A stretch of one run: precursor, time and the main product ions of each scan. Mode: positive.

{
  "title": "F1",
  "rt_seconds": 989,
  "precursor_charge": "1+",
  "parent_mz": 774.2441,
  "peaks": [[95.0170,8],[149.0900,8],[153.9990,11],[184.0681,37],[200.0320,8],[221.0121,11],[222.1060,8],[225.0690,12],[252.2491,100],[253.1850,10],[260.2300,16],[278.1511,56],[296.1020,33],[439.9040,10],[466.8670,14],[509.0290,11],[540.8810,13],[604.1480,8]]
}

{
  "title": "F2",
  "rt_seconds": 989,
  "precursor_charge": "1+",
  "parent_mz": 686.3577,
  "peaks": [[119.1560,12],[120.1051,7],[184.0180,11],[270.2900,100],[571.6281,4],[669.3950,5]]
}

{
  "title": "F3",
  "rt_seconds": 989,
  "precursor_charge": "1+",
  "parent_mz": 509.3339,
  "peaks": [[104.1070,4],[346.3640,13],[436.2950,4],[448.3840,23],[466.3390,100]]
}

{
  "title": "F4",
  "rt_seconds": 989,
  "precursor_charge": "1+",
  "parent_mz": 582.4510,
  "peaks": [[71.1010,5],[123.0101,12],[183.9990,9],[197.0260,59],[198.0591,35],[269.9741,11],[271.1980,19],[336.9050,5],[338.1971,10],[411.1060,51],[412.1860,100],[469.9701,5],[526.2430,34],[529.5250,10]]
}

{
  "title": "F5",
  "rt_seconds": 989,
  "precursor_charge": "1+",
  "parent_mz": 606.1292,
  "peaks": [[94.9570,10],[102.0071,11],[104.1180,36],[123.0040,18],[184.0240,100],[270.1850,28],[271.2650,11],[283.9560,13],[415.3110,11],[443.2501,11],[445.0540,11],[479.7080,13],[504.1960,14],[521.7681,10],[546.3120,14],[563.9811,14],[588.4010,11],[589.1790,32]]
}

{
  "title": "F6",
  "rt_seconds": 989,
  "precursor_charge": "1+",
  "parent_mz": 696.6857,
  "peaks": [[184.0790,16],[270.3060,100],[271.2711,58],[272.3030,25]]
}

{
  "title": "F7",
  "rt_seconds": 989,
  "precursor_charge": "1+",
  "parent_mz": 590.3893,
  "peaks": [[89.0041,52],[104.0220,17],[121.0741,11],[133.1011,46],[146.9901,13],[158.9590,57],[165.0390,11],[183.9840,12],[185.0251,24],[247.2760,20],[270.2480,78],[291.2201,44],[299.2340,13],[381.3830,48],[427.4330,100],[440.4651,14],[447.1750,12],[573.4091,22]]
}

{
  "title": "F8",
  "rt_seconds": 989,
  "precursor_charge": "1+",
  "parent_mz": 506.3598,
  "peaks": [[59.9820,2],[71.0000,1],[81.0250,1],[86.1131,14],[124.9581,3],[181.0551,8],[184.1630,18],[240.1490,14],[270.3330,3],[334.2271,1],[365.2811,2],[447.2440,3],[506.3540,100]]
}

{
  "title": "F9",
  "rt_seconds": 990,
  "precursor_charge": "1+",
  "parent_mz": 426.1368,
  "peaks": [[56.9940,27],[85.0021,84],[94.9610,29],[97.0870,33],[101.0660,32],[123.0530,46],[149.1051,38],[155.0180,100],[228.9451,99],[270.9190,39],[271.2310,28],[272.1681,33],[340.2500,27],[355.3520,65],[355.8510,86],[383.7400,65],[391.4221,30],[408.3750,30]]
}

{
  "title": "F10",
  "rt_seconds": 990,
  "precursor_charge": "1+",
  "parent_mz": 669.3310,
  "peaks": [[70.9821,10],[83.0150,10],[181.1020,11],[184.1311,42],[185.0000,18],[213.0361,13],[270.0590,20],[271.2970,100],[283.0090,18],[312.9830,11],[327.3130,12],[339.1950,11],[361.1350,11],[369.1410,17],[557.1120,50],[598.4250,12],[613.1750,69],[651.6451,17]]
}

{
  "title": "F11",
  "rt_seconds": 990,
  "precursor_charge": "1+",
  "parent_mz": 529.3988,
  "peaks": [[86.1111,6],[104.1261,90],[184.0811,100],[469.2930,7],[510.4060,20]]
}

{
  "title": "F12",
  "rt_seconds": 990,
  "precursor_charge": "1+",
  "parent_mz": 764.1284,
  "peaks": [[69.0730,8],[78.9900,7],[81.0870,9],[95.0640,11],[97.0700,21],[98.0830,7],[104.0970,5],[107.1180,19],[125.1211,12],[140.0871,100],[142.0980,15],[159.9120,35],[168.0910,97],[184.1090,27],[186.0670,99],[372.7711,5],[487.3671,7],[746.0270,5]]
}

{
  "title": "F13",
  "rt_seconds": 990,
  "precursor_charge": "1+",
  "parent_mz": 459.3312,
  "peaks": [[88.9940,8],[117.0461,23],[133.0960,7],[147.0320,11],[149.0020,14],[166.9710,12],[174.0860,13],[221.0850,13],[225.0121,20],[239.0370,18],[265.2010,8],[299.0280,15],[308.3020,9],[309.3141,23],[313.1000,7],[339.3151,19],[381.2950,100],[403.2401,11]]
}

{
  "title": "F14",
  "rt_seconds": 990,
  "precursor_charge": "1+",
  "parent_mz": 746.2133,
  "peaks": [[80.9810,5],[86.0291,5],[121.1430,5],[123.1460,8],[140.0610,8],[184.0211,36],[223.2310,5],[224.2740,75],[225.1821,100],[226.2171,10],[233.2400,10],[250.1351,24],[251.2570,23],[268.1500,14],[269.1350,20],[270.1240,11],[487.4901,8],[623.9990,7]]
}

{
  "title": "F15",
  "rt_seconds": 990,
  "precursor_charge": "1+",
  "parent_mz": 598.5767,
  "peaks": [[71.0940,5],[85.0841,5],[133.0261,6],[138.0630,4],[173.2060,5],[184.1260,26],[216.1290,8],[270.3040,100],[271.3091,95],[283.1030,4],[285.1760,6],[424.7650,5],[482.4151,4],[497.4130,9],[543.2141,4],[553.2371,6]]
}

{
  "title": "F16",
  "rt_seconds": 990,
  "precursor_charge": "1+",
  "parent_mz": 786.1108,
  "peaks": [[86.0771,10],[111.0200,11],[125.0970,11],[184.0721,100],[206.0050,10],[264.2770,10],[268.2540,15],[294.2320,11],[308.2450,54],[311.1720,21],[312.2670,21],[451.4561,9],[485.2400,8],[486.1131,28],[518.4120,12],[529.9741,18],[698.1950,9],[768.2281,20]]
}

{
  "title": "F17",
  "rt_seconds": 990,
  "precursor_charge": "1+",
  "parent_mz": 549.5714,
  "peaks": [[86.0861,7],[104.0950,76],[105.0900,17],[183.9751,94],[185.0530,27],[270.3321,100],[271.2880,7],[408.2810,6],[531.2830,23]]
}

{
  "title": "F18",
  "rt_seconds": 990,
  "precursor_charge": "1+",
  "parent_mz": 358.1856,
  "peaks": [[99.0920,45],[100.0311,20],[257.1440,6],[270.1290,6],[299.1970,5],[303.0620,5],[341.2560,100]]
}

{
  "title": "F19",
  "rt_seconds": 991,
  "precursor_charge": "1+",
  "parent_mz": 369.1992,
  "peaks": [[81.1161,38],[84.0600,19],[85.0520,18],[123.0221,62],[143.0470,37],[145.0800,23],[149.0251,85],[149.9841,71],[167.0031,74],[167.9740,51],[184.1391,32],[202.0990,74],[216.1040,36],[298.9980,39],[300.0140,100],[311.3590,51],[328.0201,30],[352.3450,18]]
}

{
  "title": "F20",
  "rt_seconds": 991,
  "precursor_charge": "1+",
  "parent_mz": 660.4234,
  "peaks": [[184.1290,100],[185.0680,7],[270.3250,17],[271.2791,7]]
}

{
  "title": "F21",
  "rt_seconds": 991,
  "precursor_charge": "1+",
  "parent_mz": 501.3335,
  "peaks": [[74.0981,5],[121.0900,47],[165.1340,59],[263.0091,100],[270.2940,9],[271.3220,6],[291.1440,5],[445.2970,11],[483.4280,7]]
}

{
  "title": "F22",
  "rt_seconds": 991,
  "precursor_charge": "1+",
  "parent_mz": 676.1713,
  "peaks": [[67.0341,12],[81.0350,70],[95.1080,65],[100.0740,7],[133.1470,6],[137.1180,25],[172.1500,6],[180.1151,42],[184.0701,100],[198.1091,81],[216.1371,23],[355.7860,10],[383.8870,10],[425.7900,19],[468.0041,21],[509.8910,24],[524.7810,13],[552.0220,27]]
}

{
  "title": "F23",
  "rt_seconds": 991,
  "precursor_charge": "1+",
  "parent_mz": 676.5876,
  "peaks": [[89.0701,7],[184.0790,100],[185.0701,6],[270.2940,77],[271.2931,7],[384.6760,7],[426.7531,5],[468.8630,6],[510.9500,6],[525.9310,5],[552.9790,9]]
}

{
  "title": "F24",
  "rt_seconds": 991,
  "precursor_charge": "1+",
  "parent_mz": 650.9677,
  "peaks": [[99.0140,10],[183.9360,19],[270.1640,28],[271.2121,18],[383.8800,16],[399.9720,9],[425.7000,24],[426.0810,8],[467.8890,46],[481.9520,9],[482.8501,15],[510.0840,56],[524.8750,43],[525.3701,8],[551.9430,100],[583.8620,19],[584.2340,12],[634.1720,11]]
}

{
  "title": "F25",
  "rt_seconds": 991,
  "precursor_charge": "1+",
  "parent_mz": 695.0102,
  "peaks": [[184.0810,31],[383.7120,39],[384.9150,21],[425.7891,37],[426.7231,19],[439.8690,18],[440.6860,22],[467.8170,14],[468.1390,14],[468.9240,28],[482.5261,20],[483.8010,18],[509.9280,49],[524.8621,40],[552.0140,100],[584.0750,23],[633.7550,25],[634.0640,15]]
}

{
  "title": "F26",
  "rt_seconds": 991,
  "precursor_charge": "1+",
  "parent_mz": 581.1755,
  "peaks": [[81.0110,6],[95.0561,7],[97.0820,7],[98.9341,6],[109.0180,10],[123.0431,8],[155.0760,63],[216.0780,6],[267.2610,6],[270.3290,43],[271.2831,33],[317.1850,10],[341.2780,100],[382.7910,9],[412.0930,7],[421.3401,8],[424.8660,11],[508.9211,6]]
}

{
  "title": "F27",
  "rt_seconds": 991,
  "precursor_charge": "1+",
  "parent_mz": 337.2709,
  "peaks": [[55.0041,36],[56.9561,69],[66.9500,31],[69.0231,63],[70.9920,47],[81.0100,78],[83.0810,100],[95.1060,80],[107.1060,33],[109.0111,65],[121.1021,39],[123.0201,62],[135.1411,39],[151.0270,35],[221.0230,31],[263.1251,39],[277.1611,32],[281.0821,93]]
}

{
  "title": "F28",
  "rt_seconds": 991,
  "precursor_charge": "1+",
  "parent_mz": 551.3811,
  "peaks": [[86.1001,7],[146.9740,6],[184.0690,4],[221.1190,6],[222.1230,4],[225.0610,6],[239.0540,10],[240.0300,6],[346.3220,6],[492.3640,100]]
}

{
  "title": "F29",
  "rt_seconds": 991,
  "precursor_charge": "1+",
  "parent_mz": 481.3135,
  "peaks": [[104.8600,11],[125.0291,19],[133.1660,8],[184.1091,100],[283.1700,6],[422.3510,8],[464.4651,5]]
}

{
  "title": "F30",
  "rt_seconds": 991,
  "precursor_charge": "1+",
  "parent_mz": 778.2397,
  "peaks": [[88.0751,21],[142.0750,100],[184.0621,10],[212.2071,5],[238.2200,24],[246.1661,5],[256.0460,7],[264.1160,14],[282.0670,4],[470.8820,5],[512.8190,7],[516.8100,4],[581.2060,26],[637.3600,9],[717.9150,7]]
}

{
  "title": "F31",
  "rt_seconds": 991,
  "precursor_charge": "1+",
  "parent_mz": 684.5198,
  "peaks": [[71.0161,6],[85.0370,5],[119.0891,41],[120.0080,11],[135.0460,9],[184.1190,50],[271.2720,100],[281.1240,4],[360.9481,6],[431.0180,6],[571.5450,18]]
}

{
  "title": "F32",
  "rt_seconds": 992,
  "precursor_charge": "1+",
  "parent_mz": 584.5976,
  "peaks": [[89.0281,16],[133.0461,17],[154.9321,6],[177.0270,8],[270.3380,100],[271.2580,7],[342.3340,7],[371.1290,9],[468.8040,4]]
}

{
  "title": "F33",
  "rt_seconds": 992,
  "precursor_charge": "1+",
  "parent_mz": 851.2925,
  "peaks": [[81.0350,9],[83.0630,9],[97.0590,7],[104.1220,11],[123.1010,12],[147.1851,9],[150.8580,10],[184.0960,18],[185.0260,7],[201.2201,6],[261.1700,8],[270.2690,100],[271.2200,51],[271.9220,7],[284.0510,6],[304.1981,8],[320.1300,6],[582.1501,25]]
}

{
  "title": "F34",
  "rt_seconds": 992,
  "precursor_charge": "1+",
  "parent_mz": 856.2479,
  "peaks": [[184.0120,41],[205.1481,20],[270.2870,100],[279.2850,22],[305.2690,46],[394.1450,17],[626.0211,18],[643.1740,20],[683.9910,17],[712.1210,50],[712.5641,30],[726.1910,23],[768.3180,32],[784.2021,22],[784.5900,19],[796.2960,30],[838.2180,55],[838.7541,23]]
}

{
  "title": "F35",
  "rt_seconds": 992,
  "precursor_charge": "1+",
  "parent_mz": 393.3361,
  "peaks": [[56.9670,17],[68.9800,10],[70.9620,7],[81.0120,13],[83.0691,18],[94.9670,21],[97.1091,10],[107.1240,6],[111.1150,9],[123.1490,23],[135.1350,7],[148.9270,13],[149.9600,10],[151.0920,13],[281.0940,22],[309.1630,7],[337.1350,100],[375.1930,26]]
}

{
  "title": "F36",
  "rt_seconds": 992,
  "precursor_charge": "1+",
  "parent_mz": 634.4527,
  "peaks": [[132.9900,4],[158.9921,6],[184.0341,100],[270.3280,15],[291.2400,5],[365.2390,7],[497.3470,4]]
}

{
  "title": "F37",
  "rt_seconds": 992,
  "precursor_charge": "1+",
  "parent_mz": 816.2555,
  "peaks": [[95.0570,35],[104.0690,12],[107.0230,12],[109.0550,17],[111.0390,13],[119.0170,19],[121.1251,17],[123.0490,16],[153.9860,17],[184.0580,34],[262.1081,19],[264.2601,13],[270.2400,29],[276.3111,23],[277.2480,41],[294.0901,19],[295.3111,12],[320.1831,100]]
}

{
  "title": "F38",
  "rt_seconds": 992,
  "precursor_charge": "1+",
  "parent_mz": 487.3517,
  "peaks": [[61.9370,6],[270.3240,49],[316.3800,5],[346.3590,12],[347.3221,100]]
}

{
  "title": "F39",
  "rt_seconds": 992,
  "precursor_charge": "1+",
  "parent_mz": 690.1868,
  "peaks": [[69.0241,5],[81.0281,12],[83.0500,13],[95.1001,34],[109.1191,13],[151.1080,28],[169.1821,7],[184.0280,4],[212.1400,100]]
}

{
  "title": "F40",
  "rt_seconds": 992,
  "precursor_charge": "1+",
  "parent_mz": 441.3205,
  "peaks": [[56.9230,42],[61.9781,35],[81.0191,36],[83.0690,27],[85.0981,25],[95.1040,39],[97.0670,26],[99.0150,31],[100.1260,53],[102.0970,31],[109.1501,28],[123.1011,50],[159.0690,96],[283.3150,43],[300.3200,80],[341.3770,46],[342.3470,79],[382.3250,100]]
}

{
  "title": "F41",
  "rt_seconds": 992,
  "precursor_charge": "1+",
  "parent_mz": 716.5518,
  "peaks": [[71.0480,5],[85.0680,5],[87.0161,4],[89.0041,47],[119.0670,4],[133.0771,45],[177.1470,13],[184.0730,51],[185.1411,7],[270.2950,100],[271.2170,11],[303.1561,6],[439.3281,9],[503.3011,6],[716.5471,17]]
}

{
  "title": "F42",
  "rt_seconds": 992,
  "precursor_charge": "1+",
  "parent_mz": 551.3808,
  "peaks": [[86.0240,10],[104.0680,60],[105.0810,13],[148.9641,9],[221.0611,15],[223.1820,15],[225.0580,14],[227.0201,10],[239.1351,25],[240.0850,10],[241.0291,18],[270.3281,41],[297.1590,8],[299.1060,8],[371.0960,9],[411.1100,8],[492.3580,12],[493.3120,100]]
}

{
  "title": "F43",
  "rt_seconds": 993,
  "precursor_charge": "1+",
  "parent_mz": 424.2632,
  "peaks": [[57.0460,13],[62.0271,17],[69.0390,13],[85.0410,8],[89.1050,23],[99.0340,56],[105.0421,100],[123.1071,13],[133.1281,17],[168.2021,31],[172.0480,6],[225.0601,6],[239.3030,9],[283.1931,37],[299.9320,6],[300.3101,73],[301.2530,8],[406.4130,12]]
}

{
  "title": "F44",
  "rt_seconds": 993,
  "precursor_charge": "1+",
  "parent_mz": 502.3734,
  "peaks": [[88.0660,4],[89.0110,6],[104.0120,6],[121.0390,4],[133.0291,7],[165.0661,6],[263.0710,5],[270.3391,5],[291.2210,5],[308.2820,100],[396.3880,8],[443.2740,13],[459.2300,10]]
}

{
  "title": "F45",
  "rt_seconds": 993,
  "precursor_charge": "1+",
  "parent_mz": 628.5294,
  "peaks": [[87.0880,5],[89.1100,89],[133.0670,100],[177.0891,33],[221.1730,7],[270.3210,18],[327.2361,5],[371.2010,5],[415.2730,43]]
}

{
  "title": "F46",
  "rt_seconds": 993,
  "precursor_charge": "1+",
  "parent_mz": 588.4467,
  "peaks": [[71.0810,17],[89.1190,44],[104.1130,11],[121.0680,20],[133.0980,50],[165.0540,15],[177.0920,18],[184.1580,8],[209.1360,20],[270.2981,100],[271.1750,9],[289.2820,16],[315.2500,10],[319.3671,8],[333.2540,35],[381.2771,10],[403.3120,24],[571.3600,16]]
}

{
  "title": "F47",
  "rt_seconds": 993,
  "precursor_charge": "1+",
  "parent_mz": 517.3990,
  "peaks": [[73.0480,4],[86.0201,5],[95.1190,4],[102.1120,19],[103.0580,3],[104.0691,64],[119.0620,4],[123.0640,8],[184.0550,82],[202.1950,5],[221.0901,7],[224.9361,3],[239.0720,8],[270.2910,4],[271.1280,4],[481.4100,6],[499.4100,28],[517.3970,100]]
}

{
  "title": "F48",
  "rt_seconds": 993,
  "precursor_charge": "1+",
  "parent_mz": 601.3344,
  "peaks": [[154.9720,15],[201.1201,4],[270.3090,10],[271.3050,10],[341.2570,100],[421.2540,4]]
}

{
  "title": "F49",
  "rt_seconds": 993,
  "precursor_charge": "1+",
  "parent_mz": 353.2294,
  "peaks": [[57.0580,14],[68.9830,11],[71.0540,6],[81.0131,9],[95.0350,14],[97.0530,14],[100.0530,7],[109.0870,9],[123.0820,7],[135.0791,7],[149.1431,5],[195.0290,10],[241.1180,10],[265.1740,5],[297.1790,100],[297.7450,5],[335.1560,17],[336.3031,11]]
}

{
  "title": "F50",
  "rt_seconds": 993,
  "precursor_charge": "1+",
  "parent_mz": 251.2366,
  "peaks": [[56.9690,18],[58.9870,100],[69.0760,6],[81.0160,8],[95.0720,29],[98.9570,17],[105.0520,6],[109.1170,6],[120.0550,10],[121.1140,7],[148.9821,31],[153.0811,19],[163.0320,6],[175.0630,7],[177.0570,6],[195.1410,9],[209.1660,7],[233.0760,18]]
}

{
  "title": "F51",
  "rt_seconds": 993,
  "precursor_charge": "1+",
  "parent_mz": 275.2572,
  "peaks": [[56.9790,53],[71.0320,36],[81.0000,23],[85.0060,27],[89.0170,24],[95.0461,45],[105.0270,100],[107.1030,40],[109.0850,43],[121.0250,25],[123.1441,27],[135.0060,42],[147.0820,29],[149.0750,36],[197.0580,41],[201.2180,53],[217.1510,30],[257.1880,94]]
}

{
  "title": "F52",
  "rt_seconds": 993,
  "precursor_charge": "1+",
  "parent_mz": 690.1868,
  "peaks": [[69.0251,10],[81.0520,16],[82.0450,7],[83.0860,22],[95.1121,45],[96.1181,24],[97.0710,7],[109.0480,17],[110.0350,8],[119.0190,9],[151.1680,23],[152.0611,24],[169.0551,4],[184.0921,45],[185.1751,10],[212.1690,88],[213.1281,100]]
}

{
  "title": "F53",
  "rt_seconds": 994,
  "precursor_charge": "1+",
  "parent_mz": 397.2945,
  "peaks": [[57.0300,34],[67.0311,100],[69.0011,14],[71.0210,27],[81.0090,25],[83.0170,11],[95.0500,58],[97.0920,10],[109.0340,22],[111.1360,13],[113.0580,36],[119.0960,33],[121.0610,13],[123.1430,16],[133.0211,18],[211.1500,16],[231.0470,9],[270.2360,9]]
}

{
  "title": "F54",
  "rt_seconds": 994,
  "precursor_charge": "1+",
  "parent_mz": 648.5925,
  "peaks": [[70.9481,6],[111.0060,8],[130.9860,6],[184.0730,60],[185.0520,11],[200.0780,5],[270.3270,100],[271.3200,85],[277.2940,6],[277.7900,8],[295.3021,10],[340.9731,5],[365.4101,6],[531.4440,6],[550.0751,10],[596.1240,9],[603.2991,9],[631.4910,12]]
}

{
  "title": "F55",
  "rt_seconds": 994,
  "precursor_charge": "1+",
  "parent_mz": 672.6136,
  "peaks": [[87.0001,8],[89.0601,97],[133.1040,100],[177.1510,31],[221.1171,7],[415.2111,6],[459.3021,31],[489.3380,32],[613.3870,20]]
}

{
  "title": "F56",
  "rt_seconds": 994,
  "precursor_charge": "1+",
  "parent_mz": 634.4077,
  "peaks": [[85.0540,6],[86.0830,5],[89.0171,15],[133.1510,19],[158.9260,10],[164.9761,4],[177.0150,7],[184.0410,100],[216.1320,5],[247.2650,9],[270.3111,10],[275.1411,12],[291.1570,14],[365.2780,9],[381.2880,9],[497.3420,11]]
}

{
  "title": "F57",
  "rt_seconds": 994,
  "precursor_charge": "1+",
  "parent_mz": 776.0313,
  "peaks": [[280.1871,19],[356.8290,14],[384.7970,47],[399.7370,14],[400.7260,12],[426.8860,64],[441.8181,29],[468.8810,50],[483.8550,31],[510.9460,100],[514.8010,39],[542.7620,24],[543.1140,33],[552.8340,13],[564.6431,15],[578.9540,63],[606.1030,47],[716.0030,59]]
}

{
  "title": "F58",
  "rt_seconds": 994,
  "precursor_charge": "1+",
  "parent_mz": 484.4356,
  "peaks": [[86.0971,4],[104.1190,100],[105.0770,40],[106.0980,11],[184.0240,9],[185.0070,6],[340.3980,19]]
}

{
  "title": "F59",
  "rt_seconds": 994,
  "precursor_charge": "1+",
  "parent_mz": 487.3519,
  "peaks": [[62.0560,12],[74.0120,8],[105.0490,51],[123.1020,38],[155.0450,10],[270.2691,29],[271.2600,44],[303.1910,17],[346.3800,35],[347.1760,8],[348.3160,100],[359.1680,71],[377.2480,40],[411.1140,34],[415.2600,47],[418.9980,11],[433.2940,80],[471.3090,57]]
}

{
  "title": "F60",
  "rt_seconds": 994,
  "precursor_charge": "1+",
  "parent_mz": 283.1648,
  "peaks": [[54.9580,14],[56.9991,11],[69.0940,9],[83.1070,8],[85.0830,4],[88.0950,39],[95.1100,6],[121.0991,6],[135.1071,5],[142.0600,100]]
}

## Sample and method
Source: Homo sapiens
MS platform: Orbitrap Eclipse
Material: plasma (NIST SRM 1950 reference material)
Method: MS/MS in quadrupole linear ion trap
Project: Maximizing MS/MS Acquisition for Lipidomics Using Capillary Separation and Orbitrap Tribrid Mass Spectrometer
